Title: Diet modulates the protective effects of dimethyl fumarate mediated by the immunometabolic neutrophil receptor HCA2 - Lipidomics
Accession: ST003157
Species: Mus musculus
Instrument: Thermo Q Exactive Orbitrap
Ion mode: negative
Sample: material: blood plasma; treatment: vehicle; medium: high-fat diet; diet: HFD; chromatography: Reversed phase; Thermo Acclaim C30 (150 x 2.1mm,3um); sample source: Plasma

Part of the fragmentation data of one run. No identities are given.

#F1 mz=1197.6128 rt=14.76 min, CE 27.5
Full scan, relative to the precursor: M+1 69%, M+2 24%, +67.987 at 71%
112.987 (999), 91.973 (223), 248.961 (178), 180.974 (140), 91.980 (87), 778.453 (78), 519.820 (77), 353.156 (72), 275.066 (63), 170.847 (61), 112.133 (53), 126.857 (47)

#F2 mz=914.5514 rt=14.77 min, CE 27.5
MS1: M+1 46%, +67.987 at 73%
303.233 (999), 91.974 (192), 778.578 (152), 492.348 (125), 91.979 (70), 259.247 (62), 465.693 (56), 112.987 (56)

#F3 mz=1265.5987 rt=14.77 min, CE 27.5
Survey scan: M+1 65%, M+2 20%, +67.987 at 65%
112.987 (999), 91.973 (413), 248.961 (410), 91.979 (245), 180.975 (214), 1131.683 (169), 627.716 (165), 565.716 (161), 529.930 (130), 190.880 (126)

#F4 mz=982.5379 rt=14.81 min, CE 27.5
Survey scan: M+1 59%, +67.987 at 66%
303.234 (999), 91.974 (838), 91.979 (331), 86.864 (300), 89.924 (289), 123.962 (287), 92.036 (280)

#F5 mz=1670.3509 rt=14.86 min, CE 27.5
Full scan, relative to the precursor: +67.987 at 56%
797.655 (999), 168.044 (69), 797.503 (21), 1537.038 (21)

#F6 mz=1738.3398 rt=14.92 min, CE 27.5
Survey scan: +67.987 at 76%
797.654 (999), 798.660 (486), 882.223 (141), 1417.225 (140), 934.591 (131), 515.590 (118), 345.396 (116), 507.918 (107), 148.365 (99), 276.499 (92), 127.404 (58)

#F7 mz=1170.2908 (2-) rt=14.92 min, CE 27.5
797.652 (999), 1263.011 (745), 1540.463 (651), 1694.082 (647), 1158.264 (646), 803.116 (593), 431.528 (580), 372.431 (509), 235.659 (400)

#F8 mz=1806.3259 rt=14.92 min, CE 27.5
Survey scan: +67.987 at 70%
797.657 (999), 798.662 (561), 1309.627 (232), 1510.845 (228), 690.981 (213), 1237.002 (208), 466.839 (187), 467.429 (168), 179.303 (159), 318.964 (156), 199.974 (146), 177.291 (144), 186.885 (144), 169.222 (112), 136.778 (103)

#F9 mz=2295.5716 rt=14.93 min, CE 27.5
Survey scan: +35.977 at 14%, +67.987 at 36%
1482.911 (999), 306.083 (552), 1483.896 (449), 1712.988 (203), 1175.809 (199), 1066.016 (197), 1236.726 (178), 518.662 (150), 430.352 (123), 238.299 (102)

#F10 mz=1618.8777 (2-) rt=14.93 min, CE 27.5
1482.899 (999), 306.084 (249), 1175.815 (171), 328.064 (163), 2305.034 (124), 797.657 (105), 388.467 (83), 462.757 (80)

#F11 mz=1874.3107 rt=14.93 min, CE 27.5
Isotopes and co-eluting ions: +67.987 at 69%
797.655 (999), 970.641 (562), 1309.846 (517), 635.151 (483), 432.614 (413), 325.877 (373), 183.035 (301), 143.134 (266), 154.771 (261), 137.352 (248)

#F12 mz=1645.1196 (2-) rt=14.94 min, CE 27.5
1482.908 (999), 797.659 (771), 1483.912 (531), 419.284 (325), 306.084 (321), 2029.634 (319), 1171.532 (311), 1175.810 (284), 569.863 (258), 458.435 (240), 377.142 (215), 388.798 (210), 335.271 (196), 242.237 (184)

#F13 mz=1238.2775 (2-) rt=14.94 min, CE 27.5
1482.917 (999), 1110.683 (859), 678.072 (704), 541.010 (697), 564.145 (667), 342.860 (633), 231.445 (603), 194.092 (490)

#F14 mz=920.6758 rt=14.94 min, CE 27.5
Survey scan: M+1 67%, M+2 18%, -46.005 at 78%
91.977 (999), 303.233 (952), 91.971 (221), 574.421 (138), 860.643 (131), 302.800 (117), 440.535 (108), 482.440 (104), 662.857 (102), 72.096 (83), 105.914 (82)

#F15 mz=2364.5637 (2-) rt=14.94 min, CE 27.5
1482.906 (999), 1483.910 (443), 3823.767 (270), 1743.709 (245), 3647.651 (239), 1664.295 (233), 2204.393 (225), 1618.767 (220), 1431.493 (213), 1323.335 (207), 941.592 (202), 826.440 (199), 809.267 (196), 963.802 (186), 825.232 (185)

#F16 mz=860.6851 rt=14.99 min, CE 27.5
309.280 (999), 800.664 (462), 283.265 (353), 168.044 (244), 91.974 (146), 799.654 (85), 78.959 (56), 556.259 (35), 111.907 (33), 359.684 (32), 146.880 (30), 144.832 (30), 127.060 (29), 64.964 (29), 169.049 (29), 125.917 (28), 71.915 (27)

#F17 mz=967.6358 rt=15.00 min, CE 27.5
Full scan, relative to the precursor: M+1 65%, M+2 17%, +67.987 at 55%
112.987 (999), 771.636 (180), 91.973 (57), 91.978 (57), 180.974 (49), 242.763 (34), 161.096 (30), 364.019 (30), 123.965 (30), 95.950 (29), 120.946 (28), 83.868 (28)

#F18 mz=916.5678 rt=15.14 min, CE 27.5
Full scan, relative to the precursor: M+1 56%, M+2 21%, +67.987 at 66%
303.233 (999), 780.595 (431), 494.361 (145), 91.979 (137), 91.972 (131), 129.977 (114), 225.764 (59), 77.096 (57), 764.540 (53), 204.784 (51), 204.846 (49), 88.986 (45)

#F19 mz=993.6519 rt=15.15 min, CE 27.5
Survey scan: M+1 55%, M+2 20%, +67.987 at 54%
112.987 (999), 91.975 (428), 797.657 (175), 660.094 (110), 602.606 (96), 183.801 (88), 89.990 (87), 178.964 (86), 189.031 (84), 183.155 (81)

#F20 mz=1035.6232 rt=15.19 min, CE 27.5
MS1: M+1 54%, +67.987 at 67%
112.987 (999), 91.978 (116), 180.974 (62), 91.971 (37), 1020.598 (34), 771.645 (33), 523.244 (31), 143.101 (29), 101.128 (28)

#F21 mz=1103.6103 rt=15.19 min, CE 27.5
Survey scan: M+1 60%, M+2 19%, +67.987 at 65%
112.987 (999), 221.157 (237), 236.106 (221), 248.961 (191), 180.974 (172), 293.176 (129), 91.974 (116), 1004.882 (54), 867.507 (54), 670.164 (54), 740.433 (51), 629.771 (45), 123.110 (40)

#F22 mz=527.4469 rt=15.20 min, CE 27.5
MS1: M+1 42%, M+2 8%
527.447 (999), 91.977 (46), 363.825 (19), 423.815 (13), 294.318 (13), 484.170 (13), 491.563 (13), 85.087 (12), 62.896 (11), 64.070 (10), 62.911 (10)

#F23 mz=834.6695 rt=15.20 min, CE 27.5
283.264 (999), 774.651 (160), 168.044 (71), 91.973 (43), 508.341 (32), 255.233 (28), 91.979 (23), 78.959 (22), 773.650 (21)

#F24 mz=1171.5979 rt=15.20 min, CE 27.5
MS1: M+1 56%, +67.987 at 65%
112.987 (999), 91.977 (257), 248.962 (222), 180.974 (197), 735.459 (100), 603.964 (92), 909.915 (90), 1008.720 (87), 324.323 (84), 271.903 (82), 443.650 (80), 943.109 (80), 183.158 (80)

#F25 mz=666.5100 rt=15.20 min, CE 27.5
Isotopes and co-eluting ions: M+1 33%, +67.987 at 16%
241.218 (999), 288.292 (413), 91.973 (399), 152.997 (266), 78.959 (216), 377.212 (191), 91.979 (184), 395.221 (148), 161.892 (100), 213.250 (97), 200.106 (95), 484.163 (94), 492.482 (94), 471.764 (92), 343.796 (92), 55.078 (89), 121.029 (86), 81.986 (77)

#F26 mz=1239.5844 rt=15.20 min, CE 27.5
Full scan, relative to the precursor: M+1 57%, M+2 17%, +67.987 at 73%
112.987 (999), 91.976 (715), 248.960 (478), 180.976 (145), 1065.834 (133), 350.077 (126), 397.801 (121), 461.354 (117), 316.949 (117)

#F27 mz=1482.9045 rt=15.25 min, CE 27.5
306.084 (999), 112.988 (675), 633.492 (630), 654.310 (582), 275.256 (568), 102.127 (425)

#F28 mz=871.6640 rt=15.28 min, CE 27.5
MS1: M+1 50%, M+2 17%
61.988 (999), 91.973 (84), 797.664 (64), 687.036 (46), 91.978 (44), 688.300 (41), 266.195 (39), 418.712 (38), 83.945 (34)

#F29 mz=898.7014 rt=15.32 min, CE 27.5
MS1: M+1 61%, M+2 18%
89.025 (999), 91.975 (452), 589.883 (119), 736.531 (116), 209.120 (116), 306.818 (114), 348.341 (107), 218.761 (103), 302.894 (102), 335.680 (100), 629.743 (98), 594.125 (95)

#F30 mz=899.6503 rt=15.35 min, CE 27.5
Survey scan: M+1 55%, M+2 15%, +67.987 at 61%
112.987 (999), 89.025 (129), 91.978 (110), 771.638 (109), 91.972 (56), 350.812 (38), 214.027 (33)

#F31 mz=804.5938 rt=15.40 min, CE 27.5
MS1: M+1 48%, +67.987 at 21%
329.248 (999), 285.259 (326), 492.348 (221), 91.973 (102), 231.213 (92), 474.342 (71), 91.978 (55), 281.250 (49), 185.158 (45), 328.697 (41), 224.888 (38), 99.951 (34)

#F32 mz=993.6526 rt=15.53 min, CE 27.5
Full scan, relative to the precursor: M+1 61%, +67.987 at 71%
112.987 (999), 797.657 (203), 91.978 (121), 91.972 (73), 168.045 (57), 180.974 (51), 665.556 (45), 312.814 (34), 382.796 (34), 388.326 (31)

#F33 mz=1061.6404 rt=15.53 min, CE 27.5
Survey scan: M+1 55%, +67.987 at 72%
112.987 (999), 91.973 (133), 91.979 (87), 180.974 (72), 797.648 (49), 936.024 (48), 395.812 (43), 278.743 (40), 496.109 (40), 104.851 (35), 133.067 (35)

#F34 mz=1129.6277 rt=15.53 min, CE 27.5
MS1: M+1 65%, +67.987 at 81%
112.987 (999), 91.977 (291), 248.961 (204), 180.975 (174), 1119.697 (70), 369.065 (56)

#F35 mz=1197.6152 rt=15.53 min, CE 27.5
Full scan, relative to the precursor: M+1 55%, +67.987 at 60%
112.987 (999), 91.974 (524), 248.960 (258), 180.974 (195), 727.156 (106), 279.759 (96)

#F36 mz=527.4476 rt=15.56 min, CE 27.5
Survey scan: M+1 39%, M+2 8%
527.447 (999), 58.608 (53)

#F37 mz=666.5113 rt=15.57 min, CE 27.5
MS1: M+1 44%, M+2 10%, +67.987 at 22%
241.217 (999), 152.997 (462), 288.293 (365), 91.977 (257), 377.211 (200), 78.959 (166), 91.971 (137), 477.815 (96), 387.198 (94), 480.447 (93), 314.090 (92), 230.955 (89), 263.893 (86), 219.036 (85), 191.222 (82), 114.005 (77)

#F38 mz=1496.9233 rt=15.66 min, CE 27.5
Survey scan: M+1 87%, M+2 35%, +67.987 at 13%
1496.928 (999), 306.083 (972), 722.486 (294), 1136.345 (236), 163.979 (222), 412.851 (209)

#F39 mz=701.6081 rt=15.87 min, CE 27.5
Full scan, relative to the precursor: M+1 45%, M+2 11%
61.988 (999), 91.973 (142), 91.978 (135), 447.321 (84), 615.029 (82), 464.114 (80), 178.994 (78), 151.975 (73)

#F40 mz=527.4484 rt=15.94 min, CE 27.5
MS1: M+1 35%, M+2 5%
527.447 (999), 91.974 (228), 514.773 (54), 124.971 (42)
